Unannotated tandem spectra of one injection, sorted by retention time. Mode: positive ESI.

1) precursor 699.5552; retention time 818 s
strong (>30%): 417.2616
medium (5-30%): 149.1295 177.1250 184.0767 195.0416 255.2154 315.2274 339.2244 401.2707 402.2758 418.2663 419.2582 575.5086 697.5137
weak (<5%): 148.9949 357.2406 377.2617 597.4764 637.4644 640.5129

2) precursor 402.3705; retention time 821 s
strong (>30%): 137.0595 138.0664 177.0909
medium (5-30%): 121.0668 136.0521 150.0670 151.0711 163.0752 178.0965 191.1088
weak (<5%): 149.0966

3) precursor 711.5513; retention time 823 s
strong (>30%): 134.9806 349.2355 414.2991 454.3000 597.4881 598.4925 651.4950
medium (5-30%): 81.0719 147.1167 159.1183 166.1343 215.1849 229.1604 263.2474 278.1683 289.2157 335.2592 339.2749 445.3013 454.2517 575.5159 576.5051 599.5059 651.4462 652.4922 653.5110 709.4789

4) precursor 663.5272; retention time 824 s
strong (>30%): 421.2661 576.4581 577.4689
medium (5-30%): 128.0326 334.2319 348.2461 403.2573 422.2670 435.2654 439.2043 494.4981 495.2580 530.4432 551.3232 558.4443 578.4554 601.5004 623.4661 645.4779 646.4798
weak (<5%): 404.2521 439.2726 660.5251

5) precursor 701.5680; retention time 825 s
strong (>30%): 401.2669
medium (5-30%): 323.2531 402.2739 522.5256 641.5153 699.5135
weak (<5%): 403.2623 575.4980 642.5218

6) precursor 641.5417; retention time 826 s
strong (>30%): 145.0607 237.2222 266.2481 294.2432
medium (5-30%): 106.0488 135.1151 163.0714 238.2253 267.2516 280.2661 295.2452 312.2557 381.2754 399.2864
weak (<5%): 313.2558 382.2781

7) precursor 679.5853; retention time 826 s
strong (>30%): 113.0591 301.2520 319.2636
medium (5-30%): 93.0693 95.0490 121.1005 131.0879 135.1151 145.1028 159.1163 171.1167 187.1487 199.1505 203.1449 205.1583 219.2109 223.1706 245.2244 283.2422 302.2555 320.2682
weak (<5%): 109.1036 147.1171 203.1809

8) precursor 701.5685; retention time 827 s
strong (>30%): 401.2666
medium (5-30%): 402.2704
weak (<5%): 323.2563

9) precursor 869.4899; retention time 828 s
strong (>30%): 401.2646 701.5317 702.5337
medium (5-30%): 323.2546 402.2724 403.2684 703.5461
weak (<5%): 699.5200 700.5541 701.3919

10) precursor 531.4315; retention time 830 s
strong (>30%): 165.0909 265.1117 430.3779
medium (5-30%): 149.0961 164.0831 166.0965 205.1201 238.2568 239.2550 256.2651 257.2717 262.2510 266.1136 431.3857 432.3721 510.4855 511.4883
weak (<5%): 147.0778 167.0979 254.2481

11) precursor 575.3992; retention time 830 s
strong (>30%): 209.0537 475.3515 476.3554
medium (5-30%): 209.0216 477.3544 493.3644
weak (<5%): 163.1444 277.2603

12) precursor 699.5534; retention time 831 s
strong (>30%): 321.2405 401.2675
medium (5-30%): 322.2424 402.2688 597.4813

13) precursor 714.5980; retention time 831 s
strong (>30%): 339.2731 414.3015 415.3077
medium (5-30%): 158.0790 161.1369 175.1524 197.1328 203.1459 205.1054 215.1791 226.1427 229.1592 231.1740 238.1483 243.2141 245.1927 278.1749 297.2568 304.1909 306.2106 320.2277 321.2613 332.2194 340.2721 414.2464 416.3120 489.2941 553.3785

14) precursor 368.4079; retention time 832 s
strong (>30%): 130.1609 256.2636 312.3289
medium (5-30%): 96.0880 158.1562 163.1507 172.1711

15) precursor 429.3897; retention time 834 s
strong (>30%): 165.0910 191.1075
medium (5-30%): 137.0907 149.0963 151.0762 163.1116 166.0967 167.0724 173.1355 175.1111 177.0922 187.1101 190.0985 201.1247 204.1141 205.1218 219.1373 233.1538
weak (<5%): 110.1045 121.1045 137.0580 159.0829 189.1275 203.1472 220.1398 275.1961 289.2131 303.2321

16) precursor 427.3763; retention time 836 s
strong (>30%): 165.0913
medium (5-30%): 107.0849 109.0968 137.0947 149.0956 163.1124 164.0815 165.0648 166.0944 173.1339 175.1106 177.0940 189.0897 191.1060 203.1067 205.1243 219.1367
weak (<5%): 177.0588 201.1219

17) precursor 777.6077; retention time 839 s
strong (>30%): 401.2648
medium (5-30%): 125.0221 184.0779 233.1790 341.2440 401.2178 402.2697
weak (<5%): 123.0419 213.1401 409.2283 564.3874

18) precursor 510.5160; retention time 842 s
strong (>30%): 208.2059 236.2370 264.2687
medium (5-30%): 123.0750 129.0537 196.2073 209.2125 224.2310 225.2415 226.2164 237.2410 252.2669 254.2484 256.2628 265.2719 282.2796 283.2613
weak (<5%): 82.0672

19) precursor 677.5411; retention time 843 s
strong (>30%): 128.0331 301.2548 401.2702 435.2878 436.2845 590.4705 675.5108
medium (5-30%): 177.1261 227.0657 255.2142 348.2523 395.2788 417.2904 591.4637 660.5192

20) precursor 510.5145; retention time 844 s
strong (>30%): 208.2070
medium (5-30%): 196.2057 209.2102 226.2171 236.2377 264.2683

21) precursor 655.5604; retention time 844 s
strong (>30%): 145.0612 233.2276 251.2377 280.2634 281.2669 308.2614 326.2709 395.2924
medium (5-30%): 106.0482 111.1181 116.0331 121.1002 163.0713 163.1481 197.0819 234.2297 252.2453 282.2695 298.2719 308.2184 309.2613 312.2617 327.2742 375.2482 396.2962 413.3016 414.2993 637.5062

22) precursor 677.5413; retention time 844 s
strong (>30%): 348.2497 435.2852 436.2867 590.4719 591.4697 659.4949
medium (5-30%): 128.0314 191.1198 211.0249 283.2455 301.2544 373.2863 417.2715 538.4562 544.4620 572.4809 591.4280 615.5131 660.4975 674.4901

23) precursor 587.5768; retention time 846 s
strong (>30%): 558.0194 586.0631
medium (5-30%): 124.0437 219.1752 413.9918 475.9936 476.9990 559.0186

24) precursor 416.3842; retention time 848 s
strong (>30%): 151.0752
medium (5-30%): 119.0850 150.0673 152.0797 177.0921 191.1059
weak (<5%): 164.0853 192.1102 205.1297

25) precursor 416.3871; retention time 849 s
strong (>30%): 151.0754
medium (5-30%): 150.0670 152.0810 177.0902 191.1066

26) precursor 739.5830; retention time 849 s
strong (>30%): 461.2872 462.2926
medium (5-30%): 115.0816 233.1687 359.2570 461.2358 462.2355 463.3002 637.5097 638.5242 647.4317 661.5276 681.5345 725.5220 736.5133 737.5597

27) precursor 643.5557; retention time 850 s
strong (>30%): 95.0866 106.0676 323.2642 343.2488 381.2825 641.5121

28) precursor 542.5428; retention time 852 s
strong (>30%): 252.2690 270.2802 524.5033
medium (5-30%): 95.0821 240.2698 253.2728 256.2640 271.2847 272.2603 273.2618 311.2971 506.4897 525.5057
weak (<5%): 109.1019 123.1170 135.1158 226.2469 241.2716 251.0034 254.2510 284.2917 507.5022 524.4222 526.5126 540.5248

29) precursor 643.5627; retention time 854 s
strong (>30%): 321.2384 641.5159
medium (5-30%): 305.2835 322.2332 323.2555 324.2543 343.2582 365.2658 587.5419 595.1533

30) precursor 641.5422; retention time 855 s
strong (>30%): 321.2410 322.2453 323.2538 639.4982
medium (5-30%): 365.2710

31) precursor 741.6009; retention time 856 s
strong (>30%): 173.8033 640.5304 739.5413
medium (5-30%): 249.1838 639.5389

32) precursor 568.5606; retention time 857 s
strong (>30%): 264.2694 282.2779 283.2854 310.3107 311.3130
medium (5-30%): 100.0759 123.1188 252.2714 265.2736 281.2983 284.2943 299.3080 309.3263 327.3362 568.5691
weak (<5%): 82.0663 328.3495

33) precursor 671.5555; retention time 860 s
strong (>30%): 277.2532 295.2591 321.2387 377.2617
medium (5-30%): 109.1010 179.1051 202.1687 251.2417 278.2573 309.2415 415.2491 611.5047 654.5393 669.5037

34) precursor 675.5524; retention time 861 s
strong (>30%): 377.2665
medium (5-30%): 321.2375 322.2474 378.2719 401.2663 672.5237 673.5320
weak (<5%): 295.2645

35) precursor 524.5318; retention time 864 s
strong (>30%): 264.2684
medium (5-30%): 252.2691 265.2731 282.2794
weak (<5%): 253.2763

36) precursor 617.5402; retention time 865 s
strong (>30%): 393.9691 540.0056 558.0212
medium (5-30%): 168.0030 245.9307 291.9417 291.9831 292.9260 321.2597 331.9609 334.2450 334.9339 336.2491 351.9545 352.2456 354.9132 381.8053 413.9844 415.9728 455.9866 475.9459 475.9942 477.9864 539.9013 602.0389 614.4816

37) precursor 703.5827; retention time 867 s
strong (>30%): 403.2852 701.5272
medium (5-30%): 321.2410 322.2475 323.2554 324.2606 404.2867 405.2890 639.5023 701.4562
weak (<5%): 111.0396 177.1611 252.2783 264.0121 359.2597 575.5167 593.4661 601.5162

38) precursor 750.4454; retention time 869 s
strong (>30%): 709.3796 710.3958 711.3795
medium (5-30%): 123.0837 325.1602 709.2581 712.3772
weak (<5%): 204.1484 264.1530

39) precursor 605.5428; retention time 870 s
strong (>30%): 323.2561
medium (5-30%): 305.2440 321.2727 323.2130 324.2594 602.4823 603.4672
weak (<5%): 325.2013 337.1906 403.2873

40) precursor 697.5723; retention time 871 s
strong (>30%): 117.0913 163.1472 165.0924 335.2607 417.2687 573.4901 637.5110 695.5146
medium (5-30%): 173.1348 210.1100 335.2231 339.2790 345.2338

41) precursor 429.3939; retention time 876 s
strong (>30%): 165.0912 177.0893
medium (5-30%): 149.0978 163.1114 164.0838 166.0950 173.1364 177.1268 187.1140 191.1064 201.1263 205.1224 219.1384
weak (<5%): 109.1026 136.0930 137.0931 178.0928

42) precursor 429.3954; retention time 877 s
strong (>30%): 165.0910
medium (5-30%): 149.0975 163.1119 164.0829 166.0956 177.0902 191.1059 205.1222 219.1394
weak (<5%): 137.0956 175.1119 206.1269 233.1549

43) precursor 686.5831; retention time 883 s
strong (>30%): 169.0282 323.2559 575.5075 576.5151 625.5206 683.5478
medium (5-30%): 386.2650 395.2162 684.5604

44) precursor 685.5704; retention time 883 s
strong (>30%): 95.0852 149.1264 323.2574 385.2795 401.2671 403.2822 404.2871 575.5076 576.5067 682.4809 682.5475 683.5064 683.5488
medium (5-30%): 324.2654 352.1831 625.5179

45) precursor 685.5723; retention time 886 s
strong (>30%): 323.2561 683.5211
medium (5-30%): 95.0827 137.1349 169.0266 303.2717 321.2391 322.2422 324.2637 385.2697 401.2720 402.2703 575.5050 623.4811 625.5142 626.5179 682.5025 683.3982
weak (<5%): 97.0988 149.1282

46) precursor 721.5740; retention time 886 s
strong (>30%): 445.2924 655.4933
medium (5-30%): 107.0860 109.0697 148.9957 359.2577 361.2635 375.2504 446.2990 597.4858 719.5189

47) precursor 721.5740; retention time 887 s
strong (>30%): 445.2922
medium (5-30%): 117.0938 148.9925 185.1290 301.2562 359.2577 361.1778 597.4873 655.4965 661.5073

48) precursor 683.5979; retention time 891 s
strong (>30%): 401.2685 681.5120
medium (5-30%): 402.2725 403.2708 681.4407
weak (<5%): 97.1035 113.0638 149.0904 321.2389 341.2352

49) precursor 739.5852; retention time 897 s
strong (>30%): 117.0937 159.1195 223.0946 377.2672 621.4824 703.5319 737.4536 737.5218

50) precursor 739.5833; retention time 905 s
strong (>30%): 111.1138 377.2692 437.1915 736.4845 737.5242 737.5717
medium (5-30%): 435.2173

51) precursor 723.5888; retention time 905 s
strong (>30%): 445.2914 721.5281
medium (5-30%): 105.0712 148.9941 159.0917 361.2704 362.2715 446.2947

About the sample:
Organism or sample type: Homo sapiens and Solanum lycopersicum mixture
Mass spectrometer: maXis
Serum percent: 0
Material: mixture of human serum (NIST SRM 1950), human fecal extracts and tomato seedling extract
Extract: 70/30 methanol/water, SPE Oasis HLB
Study: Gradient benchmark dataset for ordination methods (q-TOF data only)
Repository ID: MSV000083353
